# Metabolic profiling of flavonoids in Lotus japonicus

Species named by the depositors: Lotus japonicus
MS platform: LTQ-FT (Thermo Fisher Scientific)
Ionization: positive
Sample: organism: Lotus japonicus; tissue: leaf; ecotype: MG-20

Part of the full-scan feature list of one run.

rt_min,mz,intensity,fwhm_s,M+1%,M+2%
0.14,235.180,1.8e4,4,-,-
0.20,309.997,1.7e4,9,19,-
0.20,540.612,1.4e4,29,10,-
0.27,249.206,2.4e4,20,13,-
0.27,235.180,2.3e4,7,15,-
0.29,308.000,1.6e4,15,-,-
0.37,311.994,6.1e3,28,-,-
0.39,1103.700,7.2e3,53,-,-
0.46,235.180,2.6e4,31,-,-
0.46,249.206,2.5e4,17,18,-
0.46,309.997,1.7e4,18,-,-
0.46,380.032,1.2e4,38,-,-
0.48,821.405,8.1e3,114,-,-
0.50,1126.685,1.0e4,101,-,-
0.60,309.997,1.6e4,6,-,-
0.62,811.918,1.3e4,212,-,-
0.67,304.640,9.7e3,65,37,-
0.69,309.997,1.5e4,8,-,-
0.69,1119.723,9.0e3,107,-,-
0.73,249.206,2.3e4,6,-,-
0.75,308.000,1.6e4,21,-,-
0.76,810.893,8.3e3,272,-,-
0.78,309.997,1.7e4,4,-,-
0.92,815.990,6.3e3,240,-,-
0.92,821.906,6.2e3,101,-,-
0.96,380.032,1.0e4,113,-,-
1.03,249.206,2.6e4,25,-,-
1.06,405.458,6.2e3,53,-,-
1.17,308.000,1.7e4,11,-,-
1.35,309.997,1.6e4,21,-,-
1.35,308.000,1.4e4,13,-,-
1.37,235.180,2.1e4,37,14,-
1.42,304.640,8.8e3,31,-,-
1.57,376.038,2.7e4,13,-,-
1.66,308.000,1.6e4,23,-,-
1.66,309.997,1.4e4,19,-,-
1.82,376.038,2.5e4,70,-,-
2.04,304.640,7.2e3,131,-,-
2.12,308.000,1.3e4,37,11,103
2.33,249.206,2.0e4,53,-,-
2.34,271.188,1.8e4,139,-,-
2.40,235.180,1.5e4,7,13,-
2.80,308.000,1.3e4,12,-,-
2.88,235.180,1.6e4,35,-,-
2.90,309.997,1.1e4,12,-,-
3.00,376.038,1.7e4,39,-,-
3.00,308.000,1.2e4,59,-,-
3.00,309.997,1.1e4,19,-,-
3.13,249.206,1.6e4,15,-,-
3.15,235.180,1.3e4,10,-,-
3.33,309.997,9.7e3,7,-,-
3.45,309.997,1.1e4,5,-,-
3.49,249.206,1.6e4,12,16,-
3.54,235.180,1.3e4,40,-,-
3.64,249.206,1.5e4,22,16,-
3.92,235.180,1.3e4,27,-,-
3.99,249.206,1.4e4,42,17,-
4.01,309.997,9.8e3,8,15,-
4.05,378.035,1.5e4,51,-,-
4.05,376.038,1.4e4,62,-,-
4.11,308.000,9.3e3,13,-,-
4.35,309.997,9.3e3,35,-,-
4.50,308.000,1.0e4,32,-,-
4.64,249.206,1.2e4,9,-,-
4.76,296.970,1.4e4,6,-,-
4.81,257.977,9.6e3,7,-,-
4.83,280.993,1.4e4,9,-,-
4.86,250.938,6.6e3,10,-,-
4.88,398.426,1.2e4,6,-,-
4.89,273.954,1.2e4,13,-,-
4.91,463.405,2.1e4,16,-,-
4.91,257.977,1.5e4,10,-,-
4.91,593.363,9.1e3,12,-,-
4.92,426.929,1.9e4,17,-,-
4.92,580.839,1.1e4,9,-,-
4.92,362.886,7.7e3,14,-,-
4.92,601.352,7.1e3,11,-,-
4.94,694.819,1.1e4,14,63,-
4.94,718.771,1.0e4,13,-,-
4.94,341.436,8.5e3,10,-,-
4.96,474.833,2.0e4,17,-,-
4.96,471.394,1.9e4,12,-,-
4.96,564.861,1.7e4,12,61,-
4.96,702.808,1.6e4,8,-,-
4.96,572.850,1.6e4,15,45,-
4.96,588.813,1.5e4,11,-,-
4.96,604.791,1.4e4,14,-,-
4.96,507.871,1.3e4,11,-,-
4.96,255.944,9.4e3,10,-,-
4.96,570.826,8.8e3,10,-,-
4.96,630.341,7.8e3,8,70,-
4.96,767.787,7.3e3,7,-,-
4.96,442.892,6.5e3,16,-,-
4.97,812.990,2.1e4,11,36,-
4.97,759.798,1.7e4,11,35,-
4.97,528.384,1.6e4,14,47,-
4.97,637.828,1.4e4,11,-,-
4.97,556.872,8.8e3,14,-,-
4.97,463.907,6.3e3,12,-,-
4.99,385.902,2.6e4,18,-,-
4.99,296.971,2.6e4,16,-,-
4.99,280.993,2.5e4,14,-,-
4.99,645.817,2.0e4,14,-,-
4.99,406.415,1.5e4,14,-,-
4.99,536.373,1.3e4,11,-,-
4.99,458.856,1.2e4,18,-,-
4.99,520.396,9.2e3,11,-,-
4.99,450.881,8.4e3,14,-,-
4.99,369.924,7.9e3,19,-,-
4.99,250.939,7.2e3,8,-,-
5.00,273.955,1.1e4,7,-,-
5.00,672.133,1.0e4,6,-,-
5.00,710.796,7.7e3,8,-,-
5.00,676.127,7.7e3,5,-,-
5.02,674.130,1.2e4,8,-,-
5.02,271.188,9.3e3,8,-,-
5.03,265.015,8.5e3,7,-,-
5.03,466.384,6.2e3,4,-,-
5.08,477.350,9.4e3,9,-,-
5.10,317.181,1.0e4,12,-,-
5.10,367.906,9.0e3,6,-,-
5.10,359.917,7.5e3,6,-,-
5.10,424.897,7.0e3,8,-,-
5.13,401.405,8.2e3,11,-,-
5.15,432.885,1.4e4,8,-,-
5.15,265.016,9.7e3,6,-,-
5.16,521.816,7.0e3,7,-,-
5.18,364.928,9.3e3,9,-,-
5.18,635.796,6.6e3,8,-,-
5.18,534.340,6.3e3,4,-,-
5.19,296.970,1.9e4,4,-,-
5.19,474.372,9.6e3,13,-,-
5.21,466.383,8.5e3,9,-,-
5.21,213.018,6.1e3,27,-,-
5.22,255.944,1.3e4,5,-,-
5.22,531.362,9.1e3,5,-,-
5.22,604.330,7.5e3,6,-,-
5.22,208.039,6.6e3,9,-,-
5.24,539.351,1.3e4,7,-,-
5.26,482.981,1.3e4,17,-,-
5.26,273.954,1.2e4,12,-,-
5.26,674.130,1.2e4,10,-,-
5.26,676.128,8.9e3,9,-,-
5.26,271.188,8.6e3,7,-,-
5.27,241.999,6.9e3,21,-,-
5.27,281.994,6.5e3,11,-,-
5.29,478.986,2.5e4,26,-,-
5.29,820.978,1.0e4,10,-,-
5.30,812.990,1.9e4,13,37,-
5.30,257.977,1.7e4,10,-,-
5.30,672.132,1.0e4,12,-,-
5.30,362.886,9.6e3,13,-,-
5.30,234.961,6.5e3,11,-,-
5.30,675.133,6.2e3,7,-,-
5.30,770.765,6.1e3,6,-,-
5.32,471.394,1.9e4,12,-,-
5.32,572.850,1.8e4,9,-,-
5.32,637.829,1.3e4,8,-,-
5.32,250.939,9.1e3,10,-,-
5.32,775.775,7.5e3,8,-,-
5.32,570.827,7.1e3,23,-,-
5.34,499.882,2.6e4,11,-,-
5.34,474.833,2.2e4,12,-,-
5.34,645.817,2.1e4,9,-,-
5.34,426.928,1.7e4,15,-,-
5.34,406.415,1.7e4,9,-,-
5.34,528.384,1.5e4,9,-,-
5.34,759.798,1.2e4,8,-,-
5.34,507.871,1.2e4,10,-,-
5.34,588.813,1.2e4,8,-,-
5.34,604.791,1.2e4,7,-,-
5.34,458.856,9.2e3,9,-,-
5.34,593.363,7.4e3,7,-,-
5.34,442.892,6.8e3,4,-,-
5.35,629.840,2.2e4,9,-,-
5.35,463.405,1.9e4,10,-,-
5.35,536.373,1.6e4,8,-,-
5.35,702.808,1.4e4,8,-,-
5.35,564.861,1.2e4,8,-,-
5.35,398.426,1.2e4,9,-,-
5.35,580.839,1.1e4,8,-,-
5.35,450.881,8.6e3,10,-,-
5.35,455.417,7.4e3,8,-,-
5.35,341.436,7.1e3,13,-,-
5.35,520.396,6.5e3,6,-,-
5.37,255.944,1.3e4,15,-,-
5.37,369.924,9.4e3,12,-,-
5.37,447.139,6.9e3,11,-,-
5.37,208.039,6.3e3,12,-,-
5.38,570.325,1.2e4,7,-,-
5.44,291.111,6.4e3,9,-,-
5.46,241.999,1.3e4,8,-,-
5.48,296.970,2.2e4,5,-,-
5.49,265.015,1.7e4,7,-,-
5.49,213.018,7.3e3,13,-,-
5.52,296.970,1.4e4,4,-,-
5.54,271.188,1.4e4,5,-,-
5.60,336.844,1.4e4,3,-,-
5.60,420.805,9.5e3,5,-,-
5.60,494.738,8.8e3,4,-,-
5.60,364.779,7.9e3,3,-,-
5.60,647.236,7.4e3,14,-,-
5.60,664.658,6.9e3,5,-,-
5.60,578.699,6.7e3,4,-,-
5.62,504.766,1.3e4,5,-,-
5.62,588.728,9.1e3,5,-,-
5.62,672.689,7.8e3,4,-,-
5.62,746.622,6.4e3,4,-,-
5.64,592.659,7.3e3,5,-,-
5.64,756.650,6.9e3,5,-,-
5.64,458.761,6.8e3,3,-,-
5.65,692.594,1.9e4,5,-,-
5.65,516.728,1.7e4,8,-,-
5.65,608.633,1.4e4,6,-,-
5.65,686.649,1.4e4,7,-,-
5.65,518.726,1.1e4,6,-,-
5.65,432.767,1.1e4,6,-,-
5.65,760.581,1.1e4,6,-,-
5.65,758.584,8.6e3,7,-,-
5.65,438.712,8.1e3,6,-,-
5.65,928.504,7.9e3,7,-,-
5.65,440.710,7.4e3,5,-,-
5.65,842.545,7.0e3,7,-,-
5.65,510.783,6.3e3,6,-,-
5.65,526.669,6.2e3,5,-,-
5.65,674.622,6.1e3,4,-,-
5.67,364.780,2.3e4,7,-,-
5.67,770.610,1.8e4,7,-,-
5.67,600.690,1.7e4,5,-,-
5.67,768.613,1.7e4,8,-,-
5.67,280.818,1.5e4,5,-,-
5.67,776.555,1.5e4,5,-,-
5.67,522.674,1.4e4,6,-,-
5.67,854.571,1.4e4,6,-,-
5.67,684.651,1.4e4,8,-,-
5.67,602.688,1.3e4,6,-,-
5.67,860.516,1.3e4,5,-,-
5.67,606.635,1.3e4,9,-,-
5.67,852.574,1.3e4,7,-,-
5.67,690.596,1.2e4,5,-,-
5.67,774.557,1.2e4,5,-,-
5.67,944.478,1.2e4,4,-,-
5.67,524.671,1.1e4,6,-,-
5.67,844.542,1.0e4,6,-,-
5.67,778.552,9.9e3,4,-,-
5.67,858.519,9.4e3,5,-,-
5.67,374.804,9.4e3,5,-,-
5.67,862.514,9.1e3,5,-,-
5.67,676.620,8.1e3,6,-,-
5.67,936.535,7.8e3,7,-,-
5.67,452.737,7.5e3,5,-,-
5.67,694.591,7.3e3,5,-,-
5.67,926.506,7.3e3,6,-,-
5.67,942.479,6.9e3,7,-,-
5.67,434.765,6.8e3,6,-,-
5.67,946.475,6.7e3,5,-,-
5.67,610.630,6.3e3,5,-,-
5.69,868.547,2.5e4,6,-,-
5.69,450.739,2.5e4,7,-,-
5.69,442.796,2.4e4,8,-,-
5.69,694.680,2.2e4,8,-,-
5.69,778.641,2.0e4,7,-,-
5.69,954.506,1.7e4,6,-,-
5.69,862.602,1.6e4,5,-,-
5.69,458.762,1.6e4,6,-,-
5.69,612.717,1.5e4,6,-,-
5.69,528.755,1.5e4,8,-,-
5.69,358.834,1.5e4,8,-,-
5.69,696.678,1.4e4,6,-,-
5.69,864.600,1.3e4,5,-,-
5.69,952.508,1.3e4,6,-,-
5.69,620.659,1.2e4,7,-,-
5.69,536.698,1.2e4,7,-,-
5.69,366.778,1.0e4,7,-,-
5.69,938.533,9.9e3,8,-,-
5.69,206.886,9.9e3,8,-,-
5.69,956.504,9.1e3,6,-,-
5.69,444.794,8.5e3,8,-,-
5.69,274.873,8.3e3,6,-,-
5.69,714.650,7.9e3,5,-,-
5.69,1022.494,7.2e3,4,-,-
5.69,748.619,6.8e3,6,-,-
5.69,798.611,6.7e3,5,-,-
5.69,1028.438,6.3e3,4,-,-
5.69,229.385,6.2e3,7,-,-
5.69,856.568,6.2e3,9,-,-
5.71,796.613,2.5e4,6,-,-
5.71,880.575,2.4e4,5,-,-
5.71,962.536,1.7e4,4,-,-
5.71,546.728,1.5e4,6,-,-
5.71,780.639,1.5e4,7,-,-
5.71,946.564,1.3e4,4,-,-
5.71,964.536,1.3e4,5,-,-
5.71,630.689,1.2e4,5,-,-
5.71,462.766,1.0e4,6,-,-
5.71,544.719,9.1e3,5,-,-
5.71,948.561,7.9e3,5,-,-
5.71,271.367,7.7e3,6,-,-
5.74,618.751,1.8e4,4,-,-
5.74,612.805,1.7e4,5,-,-
5.74,620.748,1.7e4,5,-,-
5.74,292.932,7.4e3,6,-,-
5.75,360.921,7.1e3,6,-,-
5.77,208.972,1.5e4,4,-,-
5.77,452.914,1.4e4,4,-,-
5.77,624.921,1.4e4,4,-,-
5.77,417.922,1.2e4,5,-,-
5.77,550.978,6.8e3,3,-,-
5.78,703.026,2.3e4,4,-,-
5.78,533.017,2.2e4,4,-,-
5.78,341.026,1.9e4,5,-,-
5.78,622.924,1.7e4,4,-,-
5.78,379.966,1.5e4,4,-,-
5.78,757.940,1.3e4,4,-,-
5.78,363.008,1.3e4,4,-,-
5.78,549.975,7.9e3,4,-,-
5.80,664.931,1.8e4,4,-,-
5.80,494.922,1.2e4,4,-,-
5.80,626.974,6.1e3,4,-,-
5.82,456.966,1.5e4,5,-,-
5.82,435.115,1.3e4,4,-,-
5.82,610.862,6.7e3,4,-,-
5.83,572.906,8.4e3,6,-,-
5.83,265.114,6.6e3,5,-,-
5.85,534.950,1.9e4,7,-,-
5.85,513.099,1.9e4,6,18,-
5.87,399.139,1.8e4,6,12,26
5.87,378.035,1.2e4,7,18,-
5.89,591.082,6.7e3,7,-,-
5.90,258.110,1.4e4,7,-,-
5.92,235.180,9.5e3,13,-,-
5.94,459.029,1.5e4,7,19,-
5.95,376.038,1.5e4,12,-,-
5.95,378.035,1.5e4,6,-,-
5.95,1101.694,1.4e4,9,73,31
5.95,308.000,1.1e4,5,-,-
5.95,309.997,1.1e4,12,-,-
5.95,249.206,8.7e3,8,-,-
5.95,445.050,7.7e3,8,-,-
5.99,814.987,1.5e4,5,31,102
5.99,1123.676,1.2e4,9,69,31
5.99,818.981,7.9e3,5,-,-
6.10,389.165,8.1e3,10,14,-
6.13,490.176,2.5e4,9,19,-
6.13,324.115,1.0e4,6,10,-
6.16,564.213,2.3e4,7,22,-
6.16,504.192,1.1e4,9,14,-
6.24,870.307,6.2e3,9,40,-
6.43,249.206,1.0e4,17,19,-
6.43,1211.415,8.1e3,9,41,-
6.44,1227.389,1.0e4,9,55,28
6.46,307.042,7.3e3,14,-,-
6.48,364.167,2.5e4,9,11,8
6.48,277.089,6.8e3,4,-,-
6.49,249.206,1.0e4,4,18,-
6.49,1392.511,6.4e3,8,62,-
6.51,293.063,1.3e4,5,-,-
6.51,531.189,9.9e3,5,-,-
6.51,577.106,6.1e3,7,-,-
6.53,309.997,9.4e3,13,24,-
6.55,1102.697,1.5e4,51,-,-
6.55,370.171,1.1e4,5,-,-
6.57,286.113,6.6e3,17,-,-
6.58,747.116,7.4e3,5,-,-
6.62,991.264,1.4e4,7,38,-
6.62,309.997,1.2e4,9,-,-
6.62,665.122,1.2e4,7,23,-
6.62,249.206,9.8e3,6,-,-
6.62,308.000,9.7e3,17,-,-
6.62,475.177,6.9e3,8,-,-
6.62,496.136,6.6e3,5,-,-
6.64,490.176,2.0e4,7,21,-
6.64,712.199,1.8e4,6,61,-
6.64,723.195,1.5e4,6,22,-
6.64,837.124,1.5e4,8,26,-
6.64,365.101,1.4e4,7,-,-
6.64,739.158,1.3e4,8,-,-
6.64,738.151,1.2e4,6,-,-
6.64,577.005,7.1e3,8,-,-
6.64,605.203,6.9e3,5,-,-
6.64,810.391,6.4e3,41,37,-
6.65,533.155,2.5e4,7,43,-
6.65,702.266,1.8e4,6,23,-
6.65,522.203,1.3e4,7,-,-
6.65,875.270,1.1e4,6,96,-
6.65,543.132,1.1e4,6,20,-
6.65,541.141,1.1e4,6,35,-
6.65,362.097,8.3e3,5,-,-
6.65,325.113,7.9e3,7,-,-
6.65,883.256,7.2e3,4,80,-
6.65,575.007,6.9e3,6,-,-
6.67,527.158,1.2e4,7,22,-
6.67,446.186,7.5e3,5,-,-
6.67,350.156,6.1e3,13,-,-
6.69,547.198,1.2e4,6,26,-
6.69,675.210,7.9e3,4,-,-
6.70,302.144,1.3e4,6,-,-
6.70,649.216,1.1e4,5,-,-
6.70,504.152,9.1e3,5,-,-
6.72,323.074,9.5e3,6,-,-
